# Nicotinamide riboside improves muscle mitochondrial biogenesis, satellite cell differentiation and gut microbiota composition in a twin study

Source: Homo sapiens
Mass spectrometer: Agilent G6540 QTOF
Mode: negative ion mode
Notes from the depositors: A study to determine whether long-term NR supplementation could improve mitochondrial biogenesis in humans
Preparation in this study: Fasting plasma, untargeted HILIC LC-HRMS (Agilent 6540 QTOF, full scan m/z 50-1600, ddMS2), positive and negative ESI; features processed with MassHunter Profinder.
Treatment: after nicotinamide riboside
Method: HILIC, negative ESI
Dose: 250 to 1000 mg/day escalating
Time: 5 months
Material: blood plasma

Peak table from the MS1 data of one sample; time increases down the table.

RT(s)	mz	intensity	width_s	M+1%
722	783.003	1.5e3	57	-
722	328.990	1.3e3	4	-
722	999.004	1.1e3	52	-
722	580.992	1.5e3	6	-
722	554.992	1.4e3	5	-
722	246.983	1.2e3	11	-
723	463.000	1.5e3	5	-
723	330.985	1.2e3	2	-
723	995.002	1.2e3	32	-
725	282.992	1.2e3	5	-
725	907.001	1.2e3	9	-
725	1033.012	1.1e3	21	-
725	1017.008	1.0e3	40	-
726	701.004	1.4e3	7	-
727	997.006	1.2e3	13	-
727	897.011	1.1e3	17	-
728	272.993	1.2e3	18	-
728	945.003	1.0e3	32	-
728	650.992	1.4e3	8	-
729	274.992	1.4e3	12	-
729	819.002	1.4e3	31	-
730	266.991	1.4e3	13	-
730	871.002	1.3e3	18	-
730	1009.015	1.1e3	7	-
730	588.990	1.4e3	5	-
731	252.987	1.4e3	9	-
731	412.990	1.4e3	5	-
731	304.990	1.4e3	6	-
732	995.006	1.2e3	23	-
733	883.004	1.4e3	24	-
733	739.005	1.3e3	11	-
733	965.012	1.0e3	15	-
733	292.990	1.5e3	4	-
733	759.008	1.2e3	5	-
733	241.007	1.0e3	6	-
734	596.993	1.5e3	8	-
734	581.002	1.4e3	6	-
734	673.000	1.4e3	17	-
735	887.015	1.3e3	5	-
735	969.002	1.1e3	28	-
736	875.004	1.4e3	75	-
736	234.985	1.0e3	6	-
736	204.991	1.4e3	8	-
736	865.005	1.1e3	17	-
737	286.986	1.3e3	7	-
737	1115.012	1.0e3	12	-
738	817.004	1.3e3	10	-
738	312.986	1.1e3	5	-
738	216.993	1.1e3	4	-
739	302.988	1.3e3	5	-
741	333.000	1.4e3	9	-
741	893.003	1.2e3	11	-
741	206.991	1.0e3	10	-
741	271.001	1.3e3	5	-
742	947.005	1.2e3	21	-
743	604.993	1.3e3	4	-
743	853.004	1.3e3	28	-
743	925.003	1.0e3	20	-
744	739.008	1.3e3	10	-
744	817.008	1.1e3	6	-
